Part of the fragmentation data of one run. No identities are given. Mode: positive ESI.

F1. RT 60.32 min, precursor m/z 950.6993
827.657 | 100
932.736 | 40
931.885 | 28
890.481 | 24
933.579 | 20
668.240 | 10
891.795 | 10
765.772 | 9
614.673 | 8
894.593 | 7

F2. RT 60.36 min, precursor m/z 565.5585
310.306 | 100
282.275 | 98
299.301 | 48
327.332 | 47
309.322 | 29
281.291 | 28
565.555 | 5

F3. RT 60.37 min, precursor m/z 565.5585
281.251 | 100
309.309 | 87
327.361 | 24
547.608 | 21
282.264 | 19
310.306 | 16
299.306 | 16
509.201 | 4
548.457 | 3
311.181 | 3

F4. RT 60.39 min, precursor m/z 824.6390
184.022 | 100
683.798 | 38
765.661 | 31
641.621 | 14
185.031 | 12
682.585 | 6
186.114 | 4
807.541 | 3
639.686 | 3
764.553 | 3

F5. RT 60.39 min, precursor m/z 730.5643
339.284 | 100
367.315 | 48
184.070 | 32
589.547 | 21
392.287 | 18
340.288 | 8
364.256 | 8
338.273 | 6
341.291 | 5
353.300 | 5

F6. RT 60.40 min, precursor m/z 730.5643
607.590 | 100
675.352 | 67
632.591 | 40
339.678 | 34
449.715 | 32
703.154 | 31
585.787 | 28
582.169 | 24
606.713 | 24
676.294 | 23

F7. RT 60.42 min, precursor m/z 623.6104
565.601 | 100
605.661 | 97
567.484 | 14
339.245 | 7
341.390 | 5
282.337 | 5
563.528 | 5
606.868 | 3
435.460 | 3
264.310 | 3

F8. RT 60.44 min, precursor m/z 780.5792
389.299 | 100
392.287 | 19
294.311 | 14
417.330 | 13
95.084 | 12
391.315 | 12
121.099 | 9
93.069 | 7
135.115 | 7
107.084 | 7

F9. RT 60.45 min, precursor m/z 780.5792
721.570 | 100
392.405 | 44
762.736 | 35
389.206 | 22
639.628 | 12
597.628 | 9
599.766 | 6
393.191 | 6
363.439 | 5
364.327 | 5

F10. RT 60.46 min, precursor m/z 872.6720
813.624 | 100
464.442 | 61
731.738 | 61
812.517 | 51
854.719 | 24
184.008 | 19
490.498 | 19
492.525 | 18
466.491 | 18
689.660 | 16

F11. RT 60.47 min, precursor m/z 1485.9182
1119.858 | 100
1467.989 | 97
1466.922 | 75
1324.021 | 66
822.728 | 64
927.755 | 64
670.729 | 59
1112.394 | 55
768.684 | 48
922.730 | 47

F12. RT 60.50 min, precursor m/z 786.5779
184.032 | 100
662.665 | 10
727.561 | 8
555.340 | 5
502.346 | 5
674.728 | 4
604.939 | 4
603.459 | 4
618.168 | 4
312.687 | 3

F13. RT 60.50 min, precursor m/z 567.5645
311.308 | 100
283.278 | 99
282.275 | 59
312.312 | 52
310.304 | 47
284.282 | 44
328.335 | 35
300.304 | 34
299.301 | 22
329.338 | 19

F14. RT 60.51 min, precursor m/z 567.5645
282.323 | 100
283.336 | 62
311.341 | 56
328.349 | 44
309.712 | 40
549.584 | 36
281.278 | 34
300.368 | 28
329.318 | 28
312.380 | 19

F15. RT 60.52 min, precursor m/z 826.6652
767.582 | 100
184.114 | 32
597.856 | 12
768.621 | 10
487.515 | 9
514.604 | 7
810.035 | 7
808.964 | 7
602.608 | 6
723.590 | 6

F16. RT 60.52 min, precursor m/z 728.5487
339.284 | 100
337.269 | 63
365.300 | 18
390.271 | 18
392.287 | 13
364.256 | 3
95.084 | 3
292.296 | 3
294.311 | 3
109.100 | 3

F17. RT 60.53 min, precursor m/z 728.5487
684.657 | 100
668.691 | 99
669.599 | 57
685.550 | 49
564.631 | 42
390.242 | 30
710.692 | 26
319.156 | 26
365.376 | 24
670.495 | 23

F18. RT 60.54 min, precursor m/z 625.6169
339.284 | 100
607.747 | 84
370.107 | 56
567.655 | 38
356.061 | 36
369.133 | 33
341.334 | 31
313.317 | 29
354.988 | 27
285.297 | 23

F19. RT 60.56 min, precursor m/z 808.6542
264.264 | 100
252.265 | 19
628.593 | 11
282.275 | 11
184.070 | 9
630.608 | 6
616.593 | 3
646.603 | 3
146.979 | 2
266.280 | 2

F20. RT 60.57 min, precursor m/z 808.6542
628.661 | 100
646.641 | 41
630.627 | 11
616.654 | 7
264.239 | 3

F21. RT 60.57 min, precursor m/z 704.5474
313.269 | 100
184.070 | 19
392.287 | 15
341.300 | 9
294.311 | 7
257.244 | 5
95.084 | 4
340.288 | 3
239.233 | 3
109.100 | 2

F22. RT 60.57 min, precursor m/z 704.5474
392.262 | 100
313.257 | 18
686.584 | 16
364.272 | 11
563.575 | 6
184.008 | 4
392.934 | 3
365.266 | 3
341.277 | 3

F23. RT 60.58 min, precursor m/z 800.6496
183.969 | 100
757.626 | 14
185.025 | 13
659.784 | 12
782.707 | 9
741.606 | 6
186.049 | 3
617.763 | 3
677.677 | 2

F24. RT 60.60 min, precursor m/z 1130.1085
498.571 | 100
499.350 | 64
1094.784 | 53
1111.936 | 50
777.516 | 49
969.061 | 34
1085.852 | 33
769.979 | 30
1112.666 | 25
1113.791 | 24

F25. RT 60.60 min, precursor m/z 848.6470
184.070 | 100
848.646 | 80
124.998 | 3

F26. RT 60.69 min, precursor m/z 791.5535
184.070 | 100
185.074 | 34
186.074 | 21
124.998 | 3
187.078 | 2

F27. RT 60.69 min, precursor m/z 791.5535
184.091 | 100
732.742 | 55
650.586 | 48
185.969 | 45
629.739 | 35
748.598 | 34
773.475 | 28
509.516 | 25
185.176 | 23
697.400 | 18

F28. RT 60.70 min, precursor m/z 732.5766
184.033 | 100
714.723 | 11
608.167 | 8
635.780 | 7
713.379 | 7
633.564 | 6
591.692 | 6
711.168 | 5
469.800 | 5
643.609 | 4

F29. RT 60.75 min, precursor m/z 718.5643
183.996 | 100
700.891 | 13
660.396 | 10
461.924 | 6
478.213 | 5
547.698 | 5
529.457 | 5
480.512 | 4
603.782 | 3
502.863 | 3

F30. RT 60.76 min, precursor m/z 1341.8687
1323.958 | 100
1179.846 | 19
1138.076 | 14
628.582 | 13
1223.227 | 11
1076.710 | 11
973.698 | 11
976.530 | 9
1164.814 | 9
634.008 | 8

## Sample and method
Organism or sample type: Homo sapiens
Mass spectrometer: LTQ Orbitrap Velos
Preparation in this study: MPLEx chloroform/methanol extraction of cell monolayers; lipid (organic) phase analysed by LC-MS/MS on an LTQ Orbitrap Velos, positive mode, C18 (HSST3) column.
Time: 48 h
Treatment: pandemic H1N1 influenza virus (Cal04)
Strain: Calu-3
Method: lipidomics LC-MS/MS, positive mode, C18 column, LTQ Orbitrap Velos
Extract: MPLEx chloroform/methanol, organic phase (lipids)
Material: cultured lung cells, lipid extract
Data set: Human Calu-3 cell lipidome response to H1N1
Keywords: omics, lipidomics, H7N9
Repository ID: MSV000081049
